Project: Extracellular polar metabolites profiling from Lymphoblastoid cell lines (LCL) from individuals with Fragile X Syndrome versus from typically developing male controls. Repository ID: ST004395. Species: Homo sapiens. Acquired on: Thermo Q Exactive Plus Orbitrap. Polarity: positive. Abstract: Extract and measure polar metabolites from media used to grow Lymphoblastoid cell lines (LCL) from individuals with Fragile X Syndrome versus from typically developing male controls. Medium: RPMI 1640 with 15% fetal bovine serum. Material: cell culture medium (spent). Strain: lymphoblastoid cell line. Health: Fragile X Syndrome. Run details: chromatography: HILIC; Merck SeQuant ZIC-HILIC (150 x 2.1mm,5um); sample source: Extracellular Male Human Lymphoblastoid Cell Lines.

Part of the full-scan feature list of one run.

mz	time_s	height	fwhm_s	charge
106.086	475	1.2e6	19	1
156.077	477	9.9e6	7	-
74.097	477	9.1e6	39	-
114.055	477	1.1e6	7	-
250.051	477	8.1e5	17	1
133.074	477	7.3e5	6	-
219.134	477	5.0e5	13	-
111.092	478	2.3e6	13	-
138.066	480	8.7e5	14	-
132.060	480	6.0e5	7	-
132.066	482	8.5e7	16	1
86.060	482	1.1e7	13	1
114.066	482	3.7e6	7	-
154.059	482	1.9e6	16	-
297.057	482	1.8e6	17	1
114.055	482	1.6e6	11	1
83.061	482	1.3e6	7	-
130.050	482	8.5e5	4	-
110.071	484	3.2e6	10	-
132.077	487	3.2e8	16	1
156.077	487	1.3e7	10	-
280.092	487	9.3e6	13	1
133.074	487	3.6e6	14	1
136.048	487	2.6e6	17	1
296.066	487	8.3e5	16	-
263.146	487	6.8e5	11	-
343.164	487	4.3e5	18	-
258.110	488	2.9e7	14	1
90.055	488	1.8e7	9	1
104.107	488	4.9e6	9	-
84.045	488	4.9e6	4	-
169.058	488	3.6e6	4	-
131.053	488	9.1e5	4	-
101.071	488	8.4e5	6	-
132.081	489	1.4e6	14	-
331.111	489	8.2e5	14	1
84.045	491	1.7e7	6	-
114.066	491	6.3e6	13	1
83.061	491	3.8e6	9	1
148.080	491	3.5e6	6	-
309.129	491	1.1e6	26	1
129.066	492	2.4e7	13	1
176.092	492	5.5e6	17	-
169.058	494	1.3e7	9	-
126.022	494	8.9e5	7	-
89.079	494	4.4e5	378	-
148.079	495	1.2e7	6	-
229.118	495	2.9e6	14	1
86.097	495	8.5e5	165	-
105.111	495	4.6e5	14	-
111.055	495	4.2e5	102	-
156.077	497	2.0e7	10	-
130.044	497	1.3e6	13	-
130.069	497	8.0e5	9	-
101.071	498	7.2e6	9	1
126.022	498	1.2e6	7	-
130.050	499	2.6e8	16	1
147.076	499	2.4e8	16	1
84.045	499	6.5e7	10	1
171.076	499	8.0e6	16	1
151.048	499	3.2e6	23	-
152.032	499	1.8e6	16	1
102.055	499	1.5e6	14	-
349.064	499	7.9e5	11	-
80.050	499	6.1e5	20	-
146.081	499	6.1e5	7	-
156.066	499	4.8e5	13	-
112.039	499	4.5e5	16	-
169.058	501	1.4e7	13	1
148.073	501	1.9e6	16	1
173.092	501	9.1e5	13	-
371.046	501	5.0e5	18	-
128.071	501	4.6e5	21	-
84.045	502	6.3e7	6	1
131.053	502	1.5e7	16	-
74.097	502	9.9e6	14	-
146.092	502	3.4e6	14	1
130.055	502	2.1e6	16	1
147.082	502	1.9e6	14	-
177.123	502	7.7e5	16	-
85.029	502	5.2e5	17	-
87.056	504	1.5e6	9	-
116.034	504	6.0e5	16	-
152.032	505	1.7e6	6	-
132.102	505	9.2e5	17	-
185.032	505	6.3e5	21	-
133.061	506	9.1e6	14	1
191.040	506	1.2e6	23	1
454.109	506	7.9e5	14	1
190.118	506	5.7e5	24	-
72.081	508	2.3e6	11	-
111.092	508	1.9e6	21	-
186.087	508	4.7e5	6	-
250.051	509	7.6e5	40	-
178.058	509	5.5e5	20	-
155.043	511	1.6e6	13	1
177.024	512	1.3e6	10	-
106.050	517	5.1e5	6	-
148.060	518	2.3e7	4	-
249.095	518	1.4e6	13	1
